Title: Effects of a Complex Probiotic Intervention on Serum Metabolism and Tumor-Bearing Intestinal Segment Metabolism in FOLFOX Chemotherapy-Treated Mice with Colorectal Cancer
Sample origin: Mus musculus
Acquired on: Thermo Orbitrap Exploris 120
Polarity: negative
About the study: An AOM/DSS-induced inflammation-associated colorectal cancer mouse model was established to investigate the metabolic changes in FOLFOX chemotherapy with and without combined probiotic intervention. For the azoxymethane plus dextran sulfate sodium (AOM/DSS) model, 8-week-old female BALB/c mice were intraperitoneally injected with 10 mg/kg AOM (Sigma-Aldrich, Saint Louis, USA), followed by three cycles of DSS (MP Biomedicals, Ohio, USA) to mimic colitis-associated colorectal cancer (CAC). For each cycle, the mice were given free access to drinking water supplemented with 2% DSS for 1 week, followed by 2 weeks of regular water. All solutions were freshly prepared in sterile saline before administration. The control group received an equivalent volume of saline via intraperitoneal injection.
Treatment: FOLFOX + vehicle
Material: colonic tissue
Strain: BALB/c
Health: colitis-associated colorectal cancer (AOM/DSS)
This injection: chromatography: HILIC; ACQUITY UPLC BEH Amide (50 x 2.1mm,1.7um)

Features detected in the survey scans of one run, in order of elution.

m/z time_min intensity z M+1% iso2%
279.247 0.37 1.7e6 - - -
315.126 0.37 1.3e6 - - -
164.986 0.37 1.1e6 - - -
653.452 0.37 1.0e6 - - -
133.991 0.37 7.2e5 - - -
263.022 0.37 6.7e5 - - -
82.954 0.37 6.5e5 - - -
317.248 0.37 6.2e5 - - -
121.971 0.37 6.1e5 - - -
364.210 0.37 5.5e5 - - -
326.186 0.37 4.5e5 - - -
80.965 0.37 4.0e5 - - -
265.147 0.37 3.9e5 - - -
349.203 0.37 3.4e5 - - -
228.044 0.37 3.1e5 - - -
223.169 0.39 1.7e6 - - -
518.274 0.39 1.6e6 - - -
494.274 0.39 1.5e6 - - -
112.954 0.39 1.1e6 - - -
401.289 0.39 8.6e5 - - -
246.074 0.39 6.9e5 - - -
789.503 0.39 6.5e5 - - -
206.045 0.39 6.4e5 - - -
353.208 0.39 6.1e5 - - -
327.288 0.39 4.6e5 - - -
197.154 0.40 1.7e6 - - -
185.154 0.40 1.2e6 - - -
86.024 0.40 1.1e6 - - -
100.004 0.40 1.1e6 - - -
510.271 0.40 6.8e5 - - -
95.952 0.40 5.9e5 - - -
155.020 0.40 5.2e5 - - -
312.001 0.40 4.3e5 - - -
484.253 0.41 1.8e6 - - -
317.211 0.41 1.5e6 - - -
254.053 0.41 1.4e6 - - -
91.055 0.41 1.2e6 - - -
493.242 0.41 1.0e6 - - -
183.138 0.41 7.1e5 - - -
255.068 0.41 6.7e5 - - -
325.273 0.41 5.8e5 - - -
765.504 0.41 4.6e5 - - -
455.263 0.42 1.5e6 1 29 -
453.247 0.42 1.3e6 - - -
501.247 0.42 1.3e6 1 35 -
253.107 0.42 1.3e6 - - -
369.081 0.42 1.2e6 - - -
509.272 0.42 1.1e6 - - -
487.289 0.42 1.1e6 - - -
533.273 0.42 1.1e6 1 44 -
324.131 0.42 1.0e6 2 46 -
429.248 0.42 8.8e5 - - -
248.078 0.42 7.9e5 - - -
169.123 0.42 7.4e5 - - -
394.061 0.42 7.1e5 - - -
461.273 0.42 5.7e5 - - -
457.279 0.42 5.4e5 - - -
204.029 0.42 4.3e5 - - -
248.972 0.42 3.5e5 - - -
783.515 0.42 3.3e5 - - -
445.188 0.43 1.7e6 1 21 -
269.211 0.43 1.6e6 - - -
359.221 0.43 1.4e6 - - -
364.050 0.43 1.3e6 - - -
85.029 0.43 1.2e6 - - -
329.017 0.43 6.4e5 - - -
175.024 0.43 6.0e5 - - -
83.013 0.43 5.9e5 - - -
179.038 0.43 5.3e5 - - -
240.074 0.43 5.2e5 - - -
361.198 0.43 4.8e5 - - -
255.011 0.43 4.5e5 - - -
265.055 0.43 4.5e5 - - -
443.173 0.43 4.4e5 - - -
262.050 0.43 3.5e5 - - -
219.174 0.43 2.8e5 - - -
115.003 0.44 1.8e6 - - -
208.985 0.44 1.5e6 - - -
243.195 0.44 1.3e6 - - -
187.133 0.44 1.1e6 - - -
221.081 0.44 7.3e5 - - -
529.282 0.44 5.8e5 - - -
311.222 0.44 4.9e5 - - -
251.103 0.44 4.6e5 - - -
767.543 0.44 2.1e5 - - -
94.980 0.45 1.5e6 - - -
153.019 0.45 1.0e6 - - -
188.951 0.45 9.6e5 - - -
313.098 0.45 8.9e5 - - -
269.943 0.45 7.7e5 - - -
271.959 0.45 6.6e5 - - -
217.002 0.45 6.4e5 - - -
155.107 0.45 6.1e5 - - -
269.961 0.45 5.8e5 - - -
606.202 0.45 5.4e5 - - -
270.945 0.45 5.1e5 - - -
821.569 0.45 5.0e5 - - -
237.149 0.45 5.0e5 - - -
185.012 0.45 3.9e5 - - -
742.537 0.45 2.9e5 - - -
847.580 0.45 2.7e5 - - -
119.016 0.45 2.4e5 - - -
254.033 0.45 2.3e5 - - -
250.046 0.45 2.1e5 - - -
303.595 0.45 2.0e5 - - -
409.271 0.46 1.7e6 1 23 -
140.986 0.46 1.5e6 - - -
277.082 0.46 1.1e6 - - -
265.180 0.46 1.0e6 - - -
173.118 0.46 8.3e5 - - -
154.947 0.46 4.2e5 - - -
172.957 0.46 3.9e5 - - -
297.133 0.46 3.4e5 - - -
792.576 0.46 2.7e5 - - -
240.056 0.46 2.2e5 - - -
820.562 0.46 2.2e5 - - -
425.253 0.46 1.7e5 - - -
129.092 0.47 1.6e6 - - -
313.237 0.47 7.4e5 - - -
101.060 0.47 6.7e5 - - -
365.130 0.47 5.1e5 - - -
143.991 0.47 4.6e5 - - -
179.092 0.47 3.5e5 - - -
141.091 0.47 2.4e5 - - -
142.020 0.47 2.0e5 - - -
390.194 0.47 1.6e5 - - -
97.040 0.47 1.5e5 - - -
268.929 0.49 4.8e5 - - -
457.152 0.49 2.6e5 - - -
344.985 0.50 1.7e6 1 12 -
416.970 0.50 1.7e6 1 15 -
199.022 0.50 1.6e6 - - -
257.027 0.50 1.5e6 - - -
210.985 0.50 1.2e6 - - -
135.029 0.50 1.2e6 - - -
644.936 0.50 8.3e5 - - -
273.001 0.50 8.3e5 - - -
666.287 0.50 7.9e5 1 35 -
591.008 0.50 7.5e5 - - -
937.525 0.50 7.2e5 - - -
395.045 0.50 6.8e5 - - -
599.281 0.50 6.2e5 - - -
840.955 0.50 5.9e5 - - -
398.075 0.50 5.5e5 - - -
309.986 0.50 5.5e5 - - -
948.578 0.50 5.3e5 1 53 -
673.282 0.50 5.3e5 - - -
541.226 0.50 4.9e5 - - -
239.016 0.50 4.7e5 - - -
445.090 0.50 4.6e5 - - -
270.927 0.50 4.5e5 - - -
625.297 0.50 4.0e5 - - -
254.990 0.50 4.0e5 - - -
963.541 0.50 3.9e5 - - -
226.959 0.50 3.6e5 - - -
856.928 0.50 3.6e5 - - -
198.933 0.50 3.2e5 - - -
216.944 0.50 3.0e5 - - -
824.981 0.50 3.0e5 - - -
509.150 0.50 2.5e5 - - -
349.076 0.50 2.5e5 - - -
286.934 0.50 2.2e5 - - -
196.985 0.50 2.1e5 - - -
515.193 0.50 1.9e5 - - -
80.965 0.50 1.9e5 - - -
123.975 0.50 1.6e5 - - -
251.999 0.51 5.2e5 - - -
214.995 0.51 4.8e5 - - -
350.085 0.51 4.3e5 - - -
271.006 0.51 3.5e5 - - -
199.133 0.51 3.1e5 - - -
151.006 0.51 2.6e5 - - -
423.236 0.51 2.6e5 - - -
406.114 0.51 2.1e5 - - -
498.972 0.51 2.0e5 - - -
343.991 0.51 1.9e5 - - -
385.001 0.51 1.8e5 - - -
247.063 0.51 1.8e5 - - -
913.525 0.51 1.7e5 - - -
267.123 0.51 1.6e5 - - -
221.066 0.51 1.5e5 - - -
531.297 0.51 1.4e5 - - -
148.040 0.52 8.1e5 - - -
201.996 0.52 6.9e5 - - -
168.102 0.52 3.9e5 - - -
217.970 0.52 3.7e5 - - -
501.947 0.52 3.5e5 - - -
232.027 0.52 2.4e5 - - -
485.973 0.52 2.4e5 - - -
143.034 0.52 2.1e5 - - -
517.921 0.52 1.8e5 - - -
563.209 0.52 1.7e5 - - -
413.162 0.52 1.7e5 - - -
207.050 0.53 1.4e6 - - -
538.082 0.53 1.3e6 1 28 -
106.041 0.53 1.0e6 - - -
175.024 0.53 8.3e5 - - -
201.025 0.53 7.1e5 - - -
511.166 0.53 4.1e5 - - -
946.563 0.53 4.0e5 1 49 -
904.562 0.53 3.4e5 - - -
348.071 0.53 3.2e5 - - -
227.128 0.53 3.1e5 - - -
159.965 0.53 2.3e5 - - -
952.512 0.53 2.2e5 - - -
120.979 0.53 1.5e5 - - -
124.971 0.54 8.1e5 - - -
187.133 0.54 7.6e5 - - -
381.030 0.54 5.9e5 - - -
111.947 0.54 5.0e5 - - -
185.118 0.54 3.7e5 - - -
114.056 0.54 2.1e5 - - -
193.022 0.55 7.5e5 - - -
226.995 0.55 7.4e5 - - -
228.992 0.55 2.7e5 - - -
206.012 0.55 2.4e5 - - -
440.227 0.55 2.4e5 - - -
380.044 0.55 2.2e5 - - -
399.183 0.55 1.7e5 - - -
210.024 0.55 1.5e5 - - -
248.079 0.56 1.6e6 2 28 -
442.243 0.56 1.2e6 1 28 -
904.614 0.56 1.1e6 - - -
962.537 0.56 8.0e5 - - -
194.048 0.56 6.9e5 - - -
302.062 0.56 6.5e5 - - -
315.253 0.56 6.2e5 - - -
285.035 0.56 5.6e5 - - -
982.597 0.56 4.7e5 - - -
1022.593 0.56 4.7e5 - - -
175.097 0.56 4.2e5 - - -
209.031 0.56 4.1e5 - - -
137.986 0.56 2.8e5 - - -
130.058 0.56 2.2e5 - - -
172.024 0.56 1.5e5 - - -
101.024 0.57 1.8e6 - - -
998.593 0.57 1.4e6 1 59 26
871.575 0.57 1.4e6 1 48 18
918.592 0.57 1.3e6 1 56 -
848.578 0.57 7.4e5 1 53 -
916.576 0.57 6.7e5 1 53 -
145.086 0.57 6.4e5 - - -
964.551 0.57 5.4e5 1 57 -
82.945 0.57 5.3e5 - - -
996.578 0.57 4.9e5 1 59 -
281.574 0.57 2.9e5 - - -
994.563 0.57 2.8e5 - - -
827.552 0.57 2.8e5 - - -
187.097 0.57 2.7e5 - - -
255.123 0.57 2.0e5 - - -
890.589 0.58 1.2e6 1 48 -
80.279 0.58 1.1e6 - - -
850.594 0.58 8.7e5 1 51 -
147.011 0.58 8.1e5 - - -
936.521 0.58 6.2e5 - - -
896.634 0.58 6.1e5 - - -
151.039 0.58 6.0e5 - - -
888.574 0.58 4.3e5 1 64 -
978.568 0.58 4.1e5 - - -
855.584 0.58 3.8e5 - - -
800.554 0.58 3.7e5 - - -
659.872 0.58 3.2e5 - - -
796.523 0.58 2.9e5 - - -
175.072 0.58 2.8e5 - - -
961.552 0.58 2.5e5 - - -
364.178 0.58 2.1e5 - - -
811.517 0.58 2.1e5 - - -
83.170 0.60 1.6e6 - - -
736.525 0.60 1.5e6 1 42 -
760.526 0.60 1.5e6 1 37 -
826.594 0.60 1.3e6 1 49 -
843.547 0.60 1.3e6 1 50 -
83.058 0.60 1.2e6 - - -
85.837 0.60 1.2e6 - - -
744.494 0.60 9.0e5 1 57 -
301.103 0.60 8.6e5 - - -
954.567 0.60 8.2e5 - - -
83.394 0.60 7.6e5 - - -
963.569 0.60 7.3e5 - - -
83.281 0.60 7.2e5 - - -
798.540 0.60 7.1e5 1 51 -
304.077 0.60 7.1e5 - - -
970.561 0.60 6.4e5 1 49 -
838.556 0.60 6.3e5 - - -
85.948 0.60 5.5e5 - - -
96.512 0.60 5.5e5 - - -
988.598 0.60 5.5e5 1 64 -
86.061 0.60 4.4e5 - - -
974.592 0.60 3.8e5 - - -
83.505 0.60 3.5e5 - - -
734.509 0.60 3.1e5 - - -
96.624 0.60 2.9e5 - - -
474.260 0.60 2.8e5 - - -
854.582 0.60 2.8e5 - - -
1124.751 0.60 2.6e5 - - -
406.192 0.60 2.5e5 - - -
862.559 0.60 2.4e5 - - -
810.506 0.60 2.3e5 - - -
201.112 0.60 2.3e5 - - -
213.112 0.60 2.3e5 - - -
86.172 0.60 2.1e5 - - -
809.505 0.60 2.0e5 - - -
758.509 0.60 2.0e5 - - -
80.502 0.60 2.0e5 - - -
285.206 0.60 2.0e5 - - -
255.159 0.60 1.7e5 - - -
256.012 0.60 1.7e5 - - -
720.494 0.61 1.2e6 1 57 -
940.557 0.61 1.2e6 - - -
939.570 0.61 1.1e6 - - -
80.391 0.61 1.0e6 - - -
952.550 0.61 7.5e5 - - -
828.610 0.61 6.8e5 1 33 -
93.398 0.61 6.6e5 - - -
845.561 0.61 5.9e5 - - -
142.060 0.61 5.6e5 - - -
912.522 0.61 5.5e5 - - -
537.318 0.61 4.8e5 - - -
708.495 0.61 4.4e5 - - -
979.566 0.61 4.3e5 - - -
732.494 0.61 4.2e5 - - -
935.536 0.61 4.2e5 - - -
964.602 0.61 4.1e5 - - -
965.588 0.61 4.1e5 - - -
180.015 0.61 4.0e5 - - -
321.090 0.61 3.7e5 - - -
93.509 0.61 3.4e5 - - -
645.858 0.61 3.4e5 2 67 -
718.478 0.61 3.4e5 - - -
830.623 0.61 2.4e5 - - -
802.596 0.62 8.7e5 1 46 -
928.552 0.62 8.5e5 - - -
1100.747 0.62 7.0e5 1 73 -
145.050 0.62 5.5e5 - - -
972.575 0.62 4.2e5 1 62 -
87.838 0.62 4.0e5 - - -
924.555 0.62 3.6e5 - - -
202.090 0.62 3.2e5 - - -
93.845 0.62 3.1e5 - - -
393.226 0.62 3.0e5 - - -
87.614 0.62 2.8e5 - - -
93.622 0.62 2.6e5 - - -
163.025 0.62 2.6e5 - - -
801.580 0.62 2.2e5 - - -
937.554 0.63 1.7e6 - - -
804.611 0.63 1.4e6 1 48 16
794.573 0.63 1.3e6 1 49 -
938.545 0.63 1.3e6 - - -
896.526 0.63 1.2e6 1 46 24
101.060 0.63 1.1e6 - - -
1074.733 0.63 1.1e6 1 73 52
109.040 0.63 9.9e5 - - -
339.057 0.63 9.1e5 - - -
1098.733 0.63 9.1e5 1 56 -
920.524 0.63 8.4e5 1 55 -
85.171 0.63 7.8e5 - - -
90.955 0.63 6.8e5 - - -
233.117 0.63 6.7e5 - - -
922.538 0.63 6.7e5 1 56 -
84.723 0.63 6.5e5 - - -
1118.758 0.63 6.2e5 1 41 -
847.577 0.63 5.4e5 - - -
736.489 0.63 5.4e5 1 39 -
911.535 0.63 5.3e5 - - -
694.479 0.63 4.0e5 1 55 -
85.283 0.63 3.8e5 - - -
830.584 0.63 3.5e5 - - -
91.066 0.63 3.1e5 - - -
84.947 0.63 2.9e5 - - -
356.098 0.63 2.8e5 - - -
529.255 0.63 2.7e5 - - -
785.505 0.63 2.6e5 - - -
271.206 0.63 2.4e5 - - -
285.062 0.63 2.4e5 - - -
648.376 0.63 2.3e5 - - -
1090.729 0.63 2.3e5 - - -
183.102 0.63 2.2e5 - - -
800.577 0.63 2.2e5 - - -
132.048 0.63 2.1e5 - - -
501.299 0.63 2.0e5 - - -
80.503 0.63 1.8e5 - - -
221.029 0.63 1.6e5 - - -
315.195 0.64 1.6e6 1 24 -
476.276 0.64 1.5e6 1 30 -
353.233 0.64 1.3e6 1 19 -
155.020 0.64 1.3e6 - - -
814.557 0.64 1.1e6 1 51 -
256.076 0.64 1.1e6 - - -
535.302 0.64 9.6e5 1 33 -
955.565 0.64 8.2e5 - - -
387.193 0.64 7.0e5 - - -
941.585 0.64 6.7e5 - - -
90.731 0.64 6.5e5 - - -
634.865 0.64 6.2e5 2 66 -
307.093 0.64 5.7e5 - - -
179.034 0.64 4.8e5 - - -
760.487 0.64 4.7e5 1 49 -
454.225 0.64 4.1e5 - - -
455.227 0.64 3.7e5 - - -
189.112 0.64 3.2e5 - - -
